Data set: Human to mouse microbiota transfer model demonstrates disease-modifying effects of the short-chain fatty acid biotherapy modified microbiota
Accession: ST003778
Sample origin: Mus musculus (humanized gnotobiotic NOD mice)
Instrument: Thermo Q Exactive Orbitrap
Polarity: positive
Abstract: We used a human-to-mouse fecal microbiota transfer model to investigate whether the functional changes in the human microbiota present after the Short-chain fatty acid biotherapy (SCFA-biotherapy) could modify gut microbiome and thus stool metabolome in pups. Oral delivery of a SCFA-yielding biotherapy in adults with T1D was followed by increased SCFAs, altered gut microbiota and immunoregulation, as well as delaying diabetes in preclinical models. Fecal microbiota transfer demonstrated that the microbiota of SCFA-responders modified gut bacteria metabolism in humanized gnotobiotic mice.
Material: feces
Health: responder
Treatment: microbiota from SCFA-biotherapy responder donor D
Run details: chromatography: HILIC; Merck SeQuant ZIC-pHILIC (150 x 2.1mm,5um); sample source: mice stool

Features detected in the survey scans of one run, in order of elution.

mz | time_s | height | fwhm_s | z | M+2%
228.0622 | 965 | 1.3e6 | 15 | - | -
270.1455 | 966 | 1.3e6 | 19 | - | -
351.1767 | 967 | 2.1e6 | 33 | - | -
257.1503 | 968 | 3.6e6 | 22 | - | -
376.1832 | 968 | 1.5e6 | 35 | - | -
289.1149 | 968 | 1.2e6 | 19 | - | -
427.2450 | 969 | 2.6e6 | 20 | - | -
192.1389 | 969 | 1.2e6 | 63 | - | -
337.6650 | 970 | 1.3e6 | 29 | - | -
408.2335 | 970 | 1.2e6 | 13 | - | -
391.1831 | 970 | 1.1e6 | 32 | - | -
291.1545 | 971 | 2.2e6 | 20 | - | -
261.1447 | 971 | 1.9e6 | 14 | - | -
381.0799 | 972 | 5.7e6 | 46 | 1 | -
329.1720 | 972 | 5.5e6 | 15 | - | -
291.1317 | 973 | 1.1e6 | 17 | - | -
407.2294 | 974 | 4.3e6 | 18 | - | -
304.1875 | 975 | 3.4e6 | 16 | 1 | -
98.0602 | 975 | 2.5e6 | 13 | - | -
220.0823 | 975 | 1.6e6 | 16 | - | -
361.1572 | 975 | 1.6e6 | 22 | - | -
330.1769 | 975 | 1.3e6 | 19 | - | -
233.1137 | 976 | 1.2e6 | 13 | - | -
172.0722 | 978 | 1.5e6 | 18 | - | -
271.1409 | 978 | 3.6e6 | 16 | - | -
334.1614 | 978 | 2.9e6 | 31 | - | -
325.1608 | 979 | 2.7e6 | 22 | - | -
363.1170 | 980 | 1.5e6 | 20 | - | -
197.0985 | 981 | 1.3e6 | 19 | - | -
285.1570 | 982 | 1.4e6 | 14 | - | -
302.0278 | 982 | 1.1e6 | 15 | - | -
421.2450 | 983 | 1.5e6 | 19 | 1 | -
264.0719 | 984 | 3.6e6 | 16 | 1 | -
404.2148 | 984 | 2.6e6 | 30 | - | -
267.1343 | 984 | 1.5e6 | 15 | - | -
261.0489 | 985 | 1.4e6 | 17 | - | -
271.6422 | 985 | 1.1e6 | 18 | - | -
416.2154 | 986 | 1.1e6 | 19 | - | -
402.2021 | 987 | 1.1e6 | 27 | - | -
262.1401 | 988 | 4.1e6 | 14 | - | -
278.0875 | 988 | 1.9e6 | 22 | - | -
302.1547 | 988 | 1.5e6 | 30 | - | -
218.0431 | 988 | 1.2e6 | 24 | - | -
219.0981 | 990 | 1.4e6 | 15 | - | -
262.0500 | 990 | 1.1e6 | 17 | - | -
329.0982 | 991 | 3.7e6 | 15 | 1 | -
94.9297 | 991 | 3.0e6 | 18 | - | -
335.1012 | 991 | 1.1e6 | 16 | - | -
148.0972 | 993 | 5.9e6 | 54 | 1 | -
377.1541 | 993 | 2.0e6 | 15 | 1 | -
292.1029 | 994 | 1.9e6 | 18 | 1 | -
317.1468 | 994 | 1.1e6 | 41 | - | -
301.1167 | 995 | 1.5e6 | 20 | 1 | -
94.9297 | 997 | 3.6e6 | 6 | - | -
305.1466 | 997 | 1.7e6 | 19 | - | -
253.1187 | 997 | 1.5e6 | 15 | 1 | -
246.1091 | 997 | 1.5e6 | 16 | - | -
531.2685 | 997 | 1.2e6 | 26 | - | -
372.1151 | 998 | 1.2e6 | 38 | - | -
367.2058 | 999 | 1.2e6 | 30 | - | -
329.1570 | 1000 | 5.2e6 | 16 | - | -
326.0496 | 1000 | 3.4e6 | 102 | 1 | 22
543.1335 | 1000 | 2.2e6 | 44 | - | -
344.1817 | 1001 | 1.2e6 | 21 | - | -
393.2140 | 1003 | 3.6e6 | 16 | - | -
492.1934 | 1004 | 1.3e6 | 68 | - | -
272.6587 | 1004 | 1.1e6 | 34 | - | -
287.1011 | 1006 | 1.9e6 | 26 | 1 | -
202.1319 | 1007 | 5.2e6 | 15 | 2 | -
257.0903 | 1009 | 5.0e6 | 14 | - | -
94.9297 | 1009 | 4.0e6 | 13 | - | -
205.1190 | 1009 | 1.8e6 | 25 | - | -
403.2557 | 1009 | 1.2e6 | 15 | - | -
359.1677 | 1010 | 5.4e6 | 19 | 1 | 10
160.9018 | 1010 | 3.0e6 | 61 | - | -
310.1766 | 1010 | 1.9e6 | 17 | - | -
372.1920 | 1010 | 1.8e6 | 17 | - | -
250.0515 | 1011 | 5.4e6 | 83 | - | -
176.8758 | 1011 | 4.8e6 | 43 | - | -
132.1022 | 1012 | 3.7e6 | 22 | 1 | -
717.4680 | 1012 | 1.3e6 | 71 | 1 | -
307.2496 | 1012 | 1.2e6 | 53 | - | -
178.8739 | 1012 | 1.1e6 | 40 | - | -
94.9297 | 1013 | 6.0e6 | 16 | - | -
522.2037 | 1013 | 3.8e6 | 43 | 1 | -
258.1449 | 1013 | 1.4e6 | 13 | - | -
448.2045 | 1013 | 5.8e6 | 23 | 1 | 6
347.2293 | 1013 | 2.2e6 | 17 | 1 | -
285.0965 | 1014 | 2.2e6 | 15 | - | -
437.2404 | 1014 | 1.9e6 | 18 | - | -
584.1595 | 1014 | 1.9e6 | 28 | 1 | -
364.1011 | 1016 | 1.2e6 | 42 | - | -
232.1410 | 1018 | 3.7e6 | 20 | - | -
491.3003 | 1018 | 1.7e6 | 77 | - | -
227.1144 | 1018 | 1.6e6 | 18 | - | -
289.0673 | 1018 | 1.4e6 | 21 | - | -
277.1037 | 1019 | 2.3e6 | 15 | - | -
198.1607 | 1019 | 2.1e6 | 24 | - | -
389.1912 | 1020 | 1.1e6 | 17 | - | -
449.2402 | 1021 | 2.5e6 | 27 | 1 | -
309.0868 | 1021 | 1.3e6 | 17 | - | -
399.2246 | 1022 | 5.9e6 | 17 | 1 | -
190.1191 | 1022 | 2.0e6 | 15 | - | -
654.2455 | 1022 | 1.5e6 | 26 | - | -
279.1557 | 1023 | 1.7e6 | 25 | - | -
233.1507 | 1023 | 1.5e6 | 17 | - | -
302.1715 | 1024 | 2.8e6 | 29 | - | -
287.1430 | 1024 | 1.3e6 | 33 | - | -
265.1300 | 1025 | 5.0e6 | 22 | - | -
347.1675 | 1026 | 2.1e6 | 17 | 1 | -
362.1682 | 1026 | 1.5e6 | 25 | - | -
357.1175 | 1027 | 5.7e6 | 16 | 1 | 9
218.1253 | 1027 | 1.5e6 | 16 | - | -
257.1503 | 1028 | 2.3e6 | 33 | - | -
293.1714 | 1030 | 3.1e6 | 15 | 1 | -
369.1781 | 1030 | 1.3e6 | 23 | - | -
337.1725 | 1030 | 1.1e6 | 21 | - | -
684.2560 | 1031 | 3.8e6 | 33 | 1 | 10
374.1197 | 1032 | 2.0e6 | 15 | 1 | -
263.0879 | 1032 | 1.2e6 | 18 | - | -
452.2248 | 1033 | 2.7e6 | 19 | - | -
391.1833 | 1033 | 1.8e6 | 19 | - | -
705.1853 | 1033 | 1.5e6 | 32 | - | -
335.1570 | 1034 | 1.7e6 | 19 | 1 | -
816.2984 | 1034 | 1.2e6 | 28 | 1 | -
491.2484 | 1035 | 1.3e6 | 133 | - | -
255.1707 | 1036 | 4.0e6 | 66 | 1 | -
146.1543 | 1036 | 2.9e6 | 23 | 1 | -
222.1088 | 1036 | 2.7e6 | 16 | 1 | -
281.1863 | 1036 | 2.3e6 | 39 | 1 | -
258.0976 | 1037 | 2.9e6 | 18 | 1 | -
387.1623 | 1037 | 2.2e6 | 22 | 1 | -
279.0270 | 1037 | 1.6e6 | 16 | - | -
352.1145 | 1037 | 1.3e6 | 15 | - | -
453.2072 | 1038 | 1.1e6 | 42 | - | -
278.0876 | 1039 | 1.5e6 | 19 | - | -
344.1567 | 1040 | 3.6e6 | 15 | - | -
176.1034 | 1040 | 1.7e6 | 15 | - | -
846.3089 | 1040 | 1.2e6 | 27 | - | -
209.1396 | 1040 | 1.1e6 | 16 | 2 | -
359.1681 | 1042 | 1.9e6 | 17 | 1 | -
357.1657 | 1047 | 5.6e6 | 22 | - | -
400.2083 | 1047 | 3.5e6 | 15 | 1 | -
386.1929 | 1047 | 1.8e6 | 14 | 1 | -
463.2034 | 1047 | 1.3e6 | 30 | - | -
422.1708 | 1048 | 4.6e6 | 28 | 1 | -
178.1078 | 1048 | 1.8e6 | 37 | - | -
198.1131 | 1048 | 1.5e6 | 59 | - | -
330.0937 | 1049 | 4.6e6 | 17 | - | -
346.1766 | 1049 | 1.8e6 | 31 | - | -
347.1224 | 1050 | 2.2e6 | 22 | - | -
277.1756 | 1050 | 2.1e6 | 37 | - | -
383.1237 | 1050 | 2.5e6 | 17 | 1 | -
200.0560 | 1050 | 1.1e6 | 23 | - | -
216.6491 | 1051 | 2.6e6 | 18 | 2 | -
160.0972 | 1052 | 3.4e6 | 39 | - | -
299.1723 | 1052 | 2.4e6 | 27 | 1 | -
404.2149 | 1053 | 2.8e6 | 25 | - | -
160.0761 | 1054 | 1.2e6 | 64 | - | -
358.1697 | 1055 | 1.3e6 | 24 | - | -
199.1144 | 1055 | 1.1e6 | 15 | - | -
430.2201 | 1057 | 1.1e6 | 19 | - | -
291.1553 | 1059 | 4.6e6 | 31 | - | -
243.0747 | 1059 | 2.8e6 | 13 | 1 | -
267.1581 | 1060 | 2.3e6 | 25 | - | -
227.1009 | 1060 | 1.8e6 | 14 | - | -
390.1997 | 1060 | 1.7e6 | 46 | - | -
741.2726 | 1061 | 1.1e6 | 22 | - | -
181.1340 | 1062 | 1.5e6 | 49 | - | -
322.1804 | 1063 | 2.0e6 | 12 | - | -
235.1292 | 1066 | 2.0e6 | 15 | 1 | -
335.1572 | 1067 | 1.9e6 | 23 | - | -
359.1675 | 1068 | 3.2e6 | 16 | - | -
260.0534 | 1069 | 4.7e6 | 14 | 1 | -
262.1403 | 1070 | 1.8e6 | 17 | - | -
243.0268 | 1070 | 1.5e6 | 13 | - | -
456.2205 | 1071 | 4.5e6 | 21 | 1 | -
138.1029 | 1071 | 3.8e6 | 29 | - | -
391.1828 | 1072 | 2.5e6 | 22 | - | -
295.2017 | 1074 | 1.5e6 | 22 | - | -
248.0768 | 1075 | 4.8e6 | 15 | 1 | -
307.1615 | 1075 | 3.3e6 | 14 | 1 | -
416.2028 | 1075 | 2.4e6 | 16 | 1 | -
228.6142 | 1075 | 1.3e6 | 20 | - | -
264.6305 | 1075 | 1.1e6 | 13 | - | -
233.1250 | 1076 | 1.6e6 | 16 | - | -
228.1794 | 1076 | 1.6e6 | 25 | - | -
148.1528 | 1076 | 4.7e6 | 6 | - | -
249.1448 | 1076 | 2.0e6 | 13 | - | -
270.0589 | 1076 | 1.2e6 | 13 | - | -
148.1116 | 1077 | 3.6e6 | 6 | - | -
148.1495 | 1078 | 2.7e6 | 13 | - | -
290.1464 | 1079 | 3.0e6 | 18 | - | -
264.0717 | 1079 | 2.5e6 | 18 | - | -
311.1243 | 1079 | 1.1e6 | 21 | - | -
116.1071 | 1080 | 3.5e6 | 22 | - | -
237.1602 | 1080 | 2.3e6 | 34 | - | -
190.1078 | 1081 | 1.4e6 | 57 | - | -
276.1961 | 1081 | 1.4e6 | 147 | - | -
263.1606 | 1082 | 5.0e6 | 52 | 1 | -
